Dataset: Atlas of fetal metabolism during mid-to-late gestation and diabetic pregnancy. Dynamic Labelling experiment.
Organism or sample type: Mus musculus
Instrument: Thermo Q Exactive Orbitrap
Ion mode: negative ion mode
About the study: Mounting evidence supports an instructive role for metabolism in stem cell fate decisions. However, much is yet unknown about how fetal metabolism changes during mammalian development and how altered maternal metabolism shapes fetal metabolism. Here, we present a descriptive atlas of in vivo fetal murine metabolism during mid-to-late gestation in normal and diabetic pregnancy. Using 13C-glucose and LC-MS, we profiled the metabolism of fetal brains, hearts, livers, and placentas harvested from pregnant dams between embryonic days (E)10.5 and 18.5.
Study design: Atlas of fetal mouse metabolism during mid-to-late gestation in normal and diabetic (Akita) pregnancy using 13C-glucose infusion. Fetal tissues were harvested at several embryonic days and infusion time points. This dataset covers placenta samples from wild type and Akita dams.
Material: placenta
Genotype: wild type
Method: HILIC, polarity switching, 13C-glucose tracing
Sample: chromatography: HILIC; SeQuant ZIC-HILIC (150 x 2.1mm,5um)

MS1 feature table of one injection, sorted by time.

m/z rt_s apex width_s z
461.159 596 1.3e4 34 -
184.060 596 1.1e4 68 -
291.199 596 1.1e4 99 -
185.963 596 1.0e4 397 -
238.890 600 9.3e4 20 -
264.898 600 7.8e4 27 -
300.865 600 5.9e4 10 -
134.915 600 5.3e4 20 -
260.882 600 5.0e4 27 -
330.870 600 4.7e4 16 -
238.900 600 4.6e4 27 -
240.879 600 4.4e4 27 -
395.086 600 4.3e4 16 -
174.907 600 3.9e4 23 -
120.936 600 3.6e4 20 -
307.985 600 3.2e4 27 -
286.003 600 3.2e4 20 -
276.846 600 3.1e4 17 3
366.836 600 2.8e4 17 -
300.874 600 2.5e4 27 -
358.849 600 2.5e4 20 -
280.872 600 2.5e4 23 -
370.861 600 2.2e4 23 -
258.893 600 1.5e4 20 -
353.003 603 1.2e5 16 -
175.997 603 2.3e4 14 -
166.045 603 1.5e4 34 -
267.957 606 1.3e4 34 -
235.181 606 9.3e3 27 -
224.915 609 1.1e5 168 -
310.877 609 9.4e4 172 -
264.908 609 5.6e4 162 -
304.900 609 5.1e4 41 -
198.935 609 3.8e4 44 -
370.871 609 3.8e4 41 -
238.928 609 2.6e4 38 -
280.882 609 2.4e4 44 -
307.994 609 2.3e4 172 -
286.012 609 1.9e4 363 -
220.917 609 1.8e4 168 -
300.884 609 1.7e4 34 -
386.846 609 1.7e4 34 -
167.943 609 1.5e4 168 -
326.851 609 1.5e4 158 -
366.843 609 1.2e4 28 -
229.918 609 9.9e3 31 -
313.900 609 9.2e3 24 -
201.985 609 8.7e3 31 -
174.917 609 7.4e3 21 -
204.912 613 1.3e5 416 -
244.905 613 1.1e5 178 -
416.841 613 4.4e4 165 -
463.965 613 3.0e4 14 -
196.027 613 2.9e4 14 -
240.889 613 2.5e4 125 -
436.844 613 2.1e4 41 -
166.974 613 1.8e4 40 -
347.986 613 1.7e4 165 -
330.879 613 1.5e4 162 -
359.869 613 1.5e4 155 -
156.951 613 1.4e4 327 -
320.874 613 1.3e4 148 -
196.928 613 1.1e4 165 -
506.830 613 1.0e4 24 -
522.803 613 9.9e3 21 -
499.920 613 9.9e3 28 -
432.814 613 9.5e3 28 -
234.921 613 8.5e3 31 -
136.039 613 6.8e3 13 -
336.015 616 5.0e4 17 -
166.017 616 2.1e4 14 -
122.033 616 1.6e4 61 -
253.905 616 1.5e4 162 -
452.818 616 1.2e4 28 -
346.853 616 8.8e3 17 -
210.080 616 8.7e3 31 -
184.937 616 8.3e3 28 -
116.920 616 8.1e3 48 -
182.930 616 8.0e3 24 -
626.050 620 8.6e4 17 -
275.017 620 3.3e4 21 -
632.070 620 2.1e4 14 -
989.318 620 1.7e4 21 -
233.923 620 1.5e4 224 -
220.886 620 1.5e4 131 -
292.891 620 1.4e4 82 -
145.061 620 1.3e4 37 -
182.987 620 1.1e4 575 -
110.071 620 9.0e3 17 -
246.903 620 8.8e3 17 -
178.053 620 8.8e3 31 -
232.924 623 9.0e4 45 -
304.541 623 5.8e4 17 -
303.036 623 4.4e4 17 -
648.032 623 4.3e4 17 -
302.534 623 3.9e4 17 -
220.504 623 3.3e4 14 -
670.013 623 2.3e4 14 -
386.181 623 9.7e3 75 -
149.059 623 8.3e3 34 -
463.997 627 8.2e4 17 -
362.050 627 7.1e4 17 -
485.981 627 4.7e4 17 -
132.922 627 3.8e4 412 -
290.967 627 3.5e4 14 -
507.962 627 2.7e4 14 -
269.102 627 7.7e3 21 -
211.133 627 7.1e3 24 -
504.942 630 9.5e4 17 -
526.923 630 6.0e4 17 -
548.905 630 3.8e4 17 -
323.028 630 1.7e4 14 -
236.869 634 2.4e4 20 -
242.872 634 2.3e4 41 -
151.050 634 7.5e3 21 -
356.386 637 1.2e5 17 3
85.028 637 8.8e4 34 -
240.870 637 6.7e4 17 -
130.021 637 6.6e4 31 -
162.892 637 6.3e4 17 -
238.869 637 5.0e4 17 -
160.891 637 4.3e4 37 -
234.871 637 4.3e4 17 -
304.060 637 4.1e4 17 -
237.870 637 4.1e4 44 -
159.893 637 3.9e4 37 -
156.893 637 3.3e4 41 -
161.893 637 2.3e4 14 -
239.870 637 2.3e4 51 -
158.892 637 2.2e4 37 -
164.894 637 2.1e4 44 -
226.108 637 9.3e3 54 -
175.015 641 6.1e4 20 -
174.011 641 6.1e4 20 -
274.975 641 5.7e4 17 -
230.985 641 5.5e4 17 -
217.015 641 5.0e4 13 -
214.004 641 3.9e4 17 -
380.939 641 3.8e4 17 -
215.007 641 3.6e4 13 -
191.026 641 3.6e4 17 -
131.025 641 3.3e4 31 -
130.997 641 3.2e4 13 -
446.911 641 2.8e4 17 -
191.007 641 2.6e4 13 -
376.923 641 2.2e4 13 -
86.031 641 2.1e4 27 -
342.953 641 2.0e4 13 -
176.018 641 1.9e4 20 -
114.017 644 1.2e5 17 -
340.947 644 6.8e4 17 1
88.011 644 5.1e4 17 -
175.023 644 4.9e4 17 -
402.010 644 4.8e4 17 -
332.959 644 4.1e4 17 -
296.999 644 3.7e4 13 -
169.010 644 3.5e4 17 -
386.032 644 3.2e4 17 -
157.013 644 3.1e4 13 -
250.957 644 2.8e4 17 -
503.958 644 2.8e4 13 -
148.982 644 2.7e4 17 -
356.921 644 2.1e4 13 -
525.940 644 1.9e4 13 -
125.899 644 9.3e3 30 -
160.050 644 8.6e3 41 -
166.046 647 1.8e4 58 -
142.050 647 1.1e4 148 -
116.078 647 8.7e3 57 -
304.078 650 1.0e5 17 -
360.970 650 7.7e4 17 -
369.589 650 6.1e4 13 -
286.067 650 5.8e4 17 -
259.022 650 3.7e4 20 -
208.933 650 2.0e4 54 -
292.891 650 1.3e4 170 -
136.039 650 7.9e3 37 -
72.008 650 7.1e3 17 -
740.185 654 1.2e5 17 -
345.008 654 1.1e5 17 -
134.893 654 1.1e5 47 -
341.998 654 1.0e5 20 1
260.892 654 5.8e4 20 -
136.890 654 3.7e4 40 -
238.909 654 3.0e4 17 -
366.990 654 2.2e4 17 -
363.980 654 1.9e4 13 -
168.989 654 1.8e4 13 -
220.899 654 1.7e4 17 -
131.035 654 1.3e4 61 -
135.893 654 1.2e4 40 -
71.012 654 1.1e4 310 -
210.930 654 9.6e3 30 -
145.013 654 9.0e3 23 -
166.974 657 4.9e4 27 -
286.933 657 4.0e4 24 -
267.962 657 3.7e4 20 -
308.915 657 2.1e4 30 -
615.090 657 1.8e4 17 -
330.897 657 1.7e4 30 -
